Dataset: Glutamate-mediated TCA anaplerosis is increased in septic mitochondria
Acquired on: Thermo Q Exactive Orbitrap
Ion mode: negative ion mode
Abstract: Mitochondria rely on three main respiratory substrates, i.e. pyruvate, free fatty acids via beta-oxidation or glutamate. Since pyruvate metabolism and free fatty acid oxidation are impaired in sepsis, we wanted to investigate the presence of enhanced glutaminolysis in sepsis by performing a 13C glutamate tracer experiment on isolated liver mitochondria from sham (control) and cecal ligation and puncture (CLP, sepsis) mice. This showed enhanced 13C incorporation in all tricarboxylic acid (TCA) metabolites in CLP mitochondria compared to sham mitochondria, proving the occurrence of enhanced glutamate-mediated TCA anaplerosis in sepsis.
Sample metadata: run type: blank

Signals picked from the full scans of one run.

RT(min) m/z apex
0.77 115.921 2.0e6
0.77 75.009 1.7e6
0.77 99.926 9.0e5
0.77 88.004 8.5e5
0.77 103.921 8.4e5
0.77 96.960 8.1e5
0.77 113.000 4.3e5
0.77 102.020 2.2e5
0.77 132.067 2.0e5
0.79 139.000 3.1e6
0.79 207.010 2.9e6
0.79 164.999 2.5e6
0.79 192.994 1.3e6
0.79 134.048 1.2e6
0.79 137.004 9.3e5
0.79 256.992 7.8e5
0.79 258.988 6.8e5
0.79 219.856 6.7e5
0.79 193.030 6.2e5
0.79 221.853 6.0e5
0.79 168.990 4.2e5
0.79 112.052 4.1e5
0.79 216.977 4.0e5
0.79 94.993 3.9e5
0.79 235.041 3.4e5
0.79 118.993 3.4e5
0.79 163.062 3.1e5
0.79 134.866 3.0e5
0.79 195.026 3.0e5
0.79 196.981 2.6e5
0.79 198.979 2.4e5
0.79 161.004 2.3e5
0.79 156.956 2.1e5
0.79 249.021 2.0e5
0.79 170.834 2.0e5
0.79 153.015 2.0e5
0.79 198.967 1.9e5
0.79 240.990 1.9e5
0.79 196.971 1.9e5
0.79 219.008 1.8e5
0.79 121.009 1.8e5
0.79 223.850 1.7e5
0.79 253.034 1.7e5
0.79 200.975 1.6e5
0.79 141.868 1.6e5
0.79 238.994 1.5e5
0.79 214.982 1.5e5
0.79 201.890 1.4e5
0.79 116.973 1.4e5
0.79 244.972 1.4e5
0.79 181.006 1.3e5
0.79 255.030 1.3e5
0.79 151.020 1.3e5
0.79 176.999 1.2e5
0.80 132.868 8.0e5
0.80 162.840 7.6e5
0.80 160.842 6.9e5
0.80 134.865 4.8e5
0.80 150.983 4.0e5
0.80 177.845 2.7e5
0.80 122.894 2.6e5
0.80 242.977 2.3e5
0.80 136.863 2.0e5
0.80 157.863 1.4e5
0.80 299.003 1.3e5
0.81 205.840 2.6e5
0.81 207.837 2.6e5
0.84 179.842 2.6e5
0.84 271.008 2.6e5
0.85 285.024 1.4e5
0.87 197.809 2.6e6
0.87 195.812 1.9e6
0.87 201.803 2.5e5
0.87 164.837 2.0e5
0.87 193.816 1.2e5
0.94 112.986 2.2e5
1.00 127.002 2.0e6
1.00 266.140 1.1e6
1.00 305.024 8.8e5
1.00 387.027 3.8e5
1.00 252.125 3.3e5
1.00 291.008 2.8e5
1.00 261.018 2.7e5
1.00 116.973 2.1e5
1.00 373.012 1.9e5
1.00 265.134 1.7e5
1.00 166.113 1.3e5
1.00 242.096 1.3e5
1.00 127.997 1.2e5
1.01 140.121 1.6e6
1.01 183.131 5.6e5
1.01 348.144 2.5e5
1.01 139.115 2.3e5
1.04 140.121 1.6e6
1.07 299.007 2.8e5
1.09 217.004 3.1e6
1.12 218.007 1.9e5
1.14 202.988 4.8e5
1.14 118.993 1.4e5
1.25 184.137 7.3e5
1.38 155.002 6.1e5
1.38 172.958 3.4e5
1.38 294.955 2.3e5
1.38 214.982 2.3e5
1.38 154.948 1.8e5
1.39 334.970 2.4e5
1.39 168.090 1.9e5
1.39 292.959 1.9e5
1.39 94.981 1.3e5
1.40 222.077 2.9e6
1.40 246.122 1.6e6
1.40 124.067 8.1e5
1.40 185.094 7.8e5
1.40 232.106 4.8e5
1.40 167.084 3.3e5
1.40 184.088 3.2e5
1.40 117.050 3.0e5
1.40 249.097 2.8e5
1.40 92.044 2.1e5
1.40 93.050 1.9e5
1.40 221.071 1.8e5
1.40 91.037 1.6e5
1.40 105.050 1.6e5
1.40 116.044 1.5e5
1.40 328.125 1.5e5
1.40 260.101 1.2e5
1.41 278.112 3.2e5
1.41 262.117 3.0e5
1.41 288.091 2.1e5
1.41 373.209 1.7e5
1.41 276.133 1.6e5
1.42 263.126 3.6e5
1.52 184.137 4.0e5
1.60 127.015 1.7e6
1.60 130.944 1.9e5
1.61 115.921 9.3e5
1.61 100.934 1.6e5
1.62 99.926 1.9e5
1.62 110.976 1.6e5
1.63 116.929 7.6e5
1.64 263.995 1.8e5
1.64 171.028 1.2e5
1.66 271.008 4.2e5
1.66 299.007 2.1e5
1.66 294.955 1.4e5
1.67 156.956 3.0e5
1.67 273.004 2.4e5
1.67 334.970 1.7e5
1.67 238.982 1.4e5
1.68 127.015 1.8e6
1.68 291.990 4.5e5
1.68 119.035 2.0e5
1.68 241.107 1.4e5
1.69 218.973 5.8e5
1.69 178.958 2.5e5
1.69 185.044 2.1e5
1.69 305.024 2.0e5
1.69 265.033 1.7e5
1.69 224.025 1.3e5
1.69 116.973 1.3e5
1.70 198.967 3.3e5
1.70 313.019 2.0e5
1.70 225.018 1.8e5
1.70 338.996 1.2e5
1.72 258.988 1.5e6
1.72 299.003 9.2e5
1.72 216.977 6.4e5
1.72 99.009 4.0e5
1.72 163.000 2.1e5
1.73 256.992 1.9e6
1.73 196.971 4.9e5
1.73 214.982 2.9e5
1.73 154.960 2.2e5
1.73 193.030 1.6e5
1.73 164.996 1.5e5
1.73 287.995 1.2e5
1.74 244.972 2.0e5
1.76 235.041 2.1e5
1.76 230.993 1.4e5
1.77 284.987 1.8e5
1.78 223.021 2.3e6
1.78 264.040 1.5e5
1.80 242.977 2.9e5
1.82 285.024 1.7e5
1.85 263.036 1.9e6
1.85 121.030 1.3e6
1.85 183.006 8.3e5
1.85 140.995 5.9e5
1.85 142.991 4.3e5
1.85 209.005 3.1e5
1.85 249.021 3.0e5
1.85 119.035 1.5e5
1.85 223.030 1.3e5
1.85 102.976 1.2e5
1.86 261.018 2.1e5
1.86 161.004 1.4e5
1.89 166.995 5.2e5
1.89 120.989 1.3e5
1.89 205.030 1.2e5
1.90 207.010 1.7e6
1.90 127.015 1.5e6
1.90 222.029 5.9e5
1.90 96.989 1.4e5
1.91 192.994 3.5e5
1.91 134.866 1.4e5
1.95 134.865 2.1e5
2.00 127.015 1.3e6
2.00 118.993 1.6e5
2.00 178.978 1.2e5
2.01 132.868 3.9e5
2.10 164.999 8.8e5
2.10 137.004 4.0e5
2.10 94.993 1.7e5
2.23 127.015 1.3e6
2.50 127.015 1.4e6
2.68 119.035 1.2e5
2.79 159.103 2.9e6
3.00 159.103 2.9e6
3.01 99.009 2.9e5
3.12 127.015 1.4e6
3.32 159.103 2.8e6
3.34 113.025 1.5e5
4.02 119.035 1.4e5
4.26 159.103 2.8e6
4.48 127.015 1.6e6
4.54 112.004 1.2e5
4.55 94.030 9.3e5
4.59 159.103 3.2e6
4.78 156.103 1.5e6
4.78 140.108 1.2e6
4.84 141.016 1.7e5
4.93 148.041 1.1e6
4.98 75.009 8.5e5
4.98 119.035 1.7e5
5.02 127.015 1.6e6
5.02 122.025 9.2e5
5.06 159.103 3.1e6
5.13 159.103 2.8e6
5.20 114.056 9.4e5
5.20 156.013 9.2e5
5.21 148.041 9.9e5
5.32 112.986 2.2e5
5.49 216.977 1.5e5
5.52 179.015 6.8e5
5.52 119.035 1.9e5
5.52 207.010 1.2e5
5.53 139.000 2.2e5
5.59 119.035 2.0e5
5.63 127.015 1.9e6
5.63 256.992 1.9e5
5.89 156.103 1.8e6
5.92 308.172 1.3e5
6.04 119.035 2.5e5
6.06 239.095 1.4e6
6.06 337.172 6.7e5
6.06 156.088 5.9e5
6.06 178.067 5.0e5
6.06 255.060 2.9e5
6.06 247.061 2.6e5
6.06 225.079 2.4e5
6.06 159.096 1.8e5
6.06 381.136 1.8e5
6.06 260.071 1.6e5
6.06 336.166 1.6e5
6.06 283.121 1.5e5
6.07 112.098 2.5e6
6.07 156.085 2.1e6
6.07 261.077 1.4e6
6.07 138.075 1.4e6
6.07 139.081 1.2e6
6.07 155.079 4.2e5
6.07 137.068 3.8e5
6.07 111.092 3.6e5
6.07 359.154 2.5e5
6.07 166.145 1.6e5
6.07 238.089 1.5e5
6.07 215.050 1.2e5
6.07 178.070 1.2e5
6.09 343.080 1.9e5
6.15 119.035 2.3e5
6.28 72.993 1.7e5
6.34 157.107 1.7e5
6.34 190.109 1.5e5
6.36 132.067 2.7e5
6.37 156.103 1.9e6
6.37 119.035 2.3e5
6.49 127.015 2.3e6
6.50 119.035 2.7e5
6.57 119.035 2.9e5
6.73 246.172 1.4e5
6.75 227.091 1.2e5
6.76 98.061 2.6e5
6.78 323.191 1.2e5
6.83 119.035 2.8e5
6.97 154.997 1.5e5
6.98 308.209 1.8e5
6.99 228.198 1.8e5
7.00 306.193 2.0e5
7.05 140.108 2.1e6
7.06 242.213 1.5e5
7.11 127.015 2.4e6
7.11 119.035 3.6e5
7.13 189.980 1.4e5
7.18 262.167 6.9e5
7.28 322.188 7.5e5
7.33 280.177 4.1e5
7.42 354.178 1.6e5
7.51 141.112 2.0e5
7.53 103.040 2.9e6
7.55 345.277 1.2e5
7.57 245.985 1.2e5
7.61 119.035 4.4e5
7.64 141.014 1.4e5
7.67 119.035 3.9e5
7.75 141.014 1.4e5
7.79 119.035 4.6e5
7.87 119.035 4.0e5
7.87 94.981 2.0e5
7.94 99.007 1.4e5
7.98 119.035 4.1e5
8.03 203.024 6.6e5
8.03 218.007 4.6e5
8.03 174.993 2.3e5
8.03 236.993 2.0e5
8.04 119.035 3.4e5
8.10 345.017 1.3e5
8.11 119.035 4.8e5
8.11 113.025 2.5e5
8.12 285.027 1.5e5
8.18 407.021 1.3e5
8.21 143.021 2.3e5
8.22 181.010 9.4e5
8.22 195.052 2.5e5
8.22 234.977 2.0e5
8.22 188.130 1.8e5
8.22 263.013 1.7e5
8.22 231.979 1.6e5
8.22 300.010 1.2e5
8.23 325.018 2.9e5
8.23 113.022 1.5e5
8.24 172.135 2.9e5
8.26 85.030 3.1e5
8.26 321.131 2.4e5
8.27 183.028 3.9e5
8.27 241.107 7.3e5
8.27 169.012 2.5e5
8.27 306.027 1.7e5
8.28 202.027 5.7e5
8.28 156.991 4.0e5
8.28 142.991 3.2e5
8.28 189.009 1.8e5
8.28 161.011 1.3e5
8.29 283.029 9.9e5
8.30 299.007 1.1e6
8.32 203.033 1.5e5
8.34 143.992 1.5e5
8.38 183.006 3.9e5
8.38 119.035 3.8e5
8.38 469.031 1.7e5
8.39 155.002 4.1e5
8.39 287.995 2.7e5
8.39 323.110 1.2e5
8.40 227.055 1.8e5
8.41 387.027 7.7e5
8.41 381.010 4.9e5
8.42 365.033 2.0e5
8.44 213.039 2.8e5
8.44 224.024 2.1e5
8.46 105.020 1.6e5
8.47 157.012 6.1e5
8.49 291.990 5.7e5
8.49 253.031 1.7e5
8.49 197.044 1.3e5
8.50 343.033 1.8e5
8.50 239.016 1.2e5
8.51 204.028 1.4e5
8.52 99.009 4.8e5
8.53 300.128 2.6e5
8.53 335.035 1.5e5
8.54 463.014 1.4e5
8.55 215.054 3.0e5
8.56 285.133 1.6e5
8.57 431.054 1.4e5
8.58 263.036 2.9e5
8.58 220.997 1.6e5
8.59 174.114 1.7e6
8.59 349.050 3.8e5
8.59 201.039 3.7e5
8.59 210.091 1.8e5
8.59 141.020 1.7e5
8.59 327.056 1.6e5
8.60 178.958 2.5e5
8.60 218.973 2.2e5
8.61 119.035 3.1e5
8.63 245.053 1.3e5
8.64 305.024 1.9e6
8.64 258.988 3.1e5
8.65 142.021 1.1e6
8.65 267.047 6.9e5
8.65 280.169 1.4e5
